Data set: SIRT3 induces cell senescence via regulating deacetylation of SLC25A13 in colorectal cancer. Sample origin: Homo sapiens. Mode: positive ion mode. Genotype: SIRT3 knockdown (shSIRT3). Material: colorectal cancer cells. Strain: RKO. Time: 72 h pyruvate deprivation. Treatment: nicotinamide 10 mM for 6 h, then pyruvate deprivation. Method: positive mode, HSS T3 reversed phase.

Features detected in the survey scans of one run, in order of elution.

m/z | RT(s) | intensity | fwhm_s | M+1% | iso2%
154.0830 | 224 | 6.3e5 | 17 | - | -
418.3140 | 224 | 3.4e5 | 13 | - | -
263.1950 | 225 | 1.2e6 | 9 | - | -
308.5808 | 225 | 6.2e5 | 20 | - | -
87.0937 | 225 | 4.3e5 | 8 | - | -
394.0877 | 225 | 4.2e5 | 36 | - | -
157.0601 | 225 | 3.7e5 | 4 | - | -
313.1741 | 225 | 3.4e5 | 8 | - | -
132.0973 | 226 | 3.6e6 | 4 | - | -
85.0286 | 226 | 3.1e6 | 7 | - | -
85.0844 | 226 | 2.3e6 | 16 | - | -
132.1081 | 226 | 1.4e6 | 17 | - | -
124.0753 | 226 | 4.5e5 | 34 | - | -
158.1169 | 226 | 3.3e5 | 5 | - | -
376.1694 | 227 | 1.3e6 | 12 | - | -
263.1586 | 227 | 1.1e6 | 18 | - | -
86.0988 | 227 | 1.0e6 | 7 | - | -
151.0747 | 227 | 4.2e5 | 153 | - | -
429.1157 | 228 | 3.3e5 | 24 | - | -
308.0798 | 229 | 1.9e6 | 32 | - | -
610.6208 | 229 | 4.9e5 | 9 | - | -
222.0784 | 229 | 3.6e5 | 4 | - | -
81.0702 | 230 | 5.1e6 | 7 | - | -
90.0551 | 230 | 3.2e6 | 25 | - | -
155.0807 | 230 | 7.9e5 | 18 | - | -
346.1227 | 230 | 5.2e5 | 11 | - | -
109.0759 | 230 | 3.8e5 | 29 | - | -
153.0400 | 231 | 1.1e6 | 13 | - | -
249.0527 | 231 | 5.0e5 | 7 | - | -
325.0414 | 231 | 4.8e5 | 14 | - | -
96.8411 | 233 | 6.7e5 | 6 | - | -
615.1536 | 233 | 3.1e5 | 20 | - | -
121.0645 | 234 | 2.4e6 | 70 | 10 | -
614.1589 | 234 | 6.7e5 | 32 | - | -
103.0542 | 234 | 6.2e5 | 9 | - | -
118.0648 | 234 | 4.7e5 | 13 | - | -
77.0388 | 234 | 3.7e5 | 13 | - | -
95.0492 | 235 | 5.1e6 | 13 | 7 | -
90.0551 | 235 | 3.3e6 | 5 | - | -
789.1581 | 235 | 3.2e6 | 34 | 34 | 7
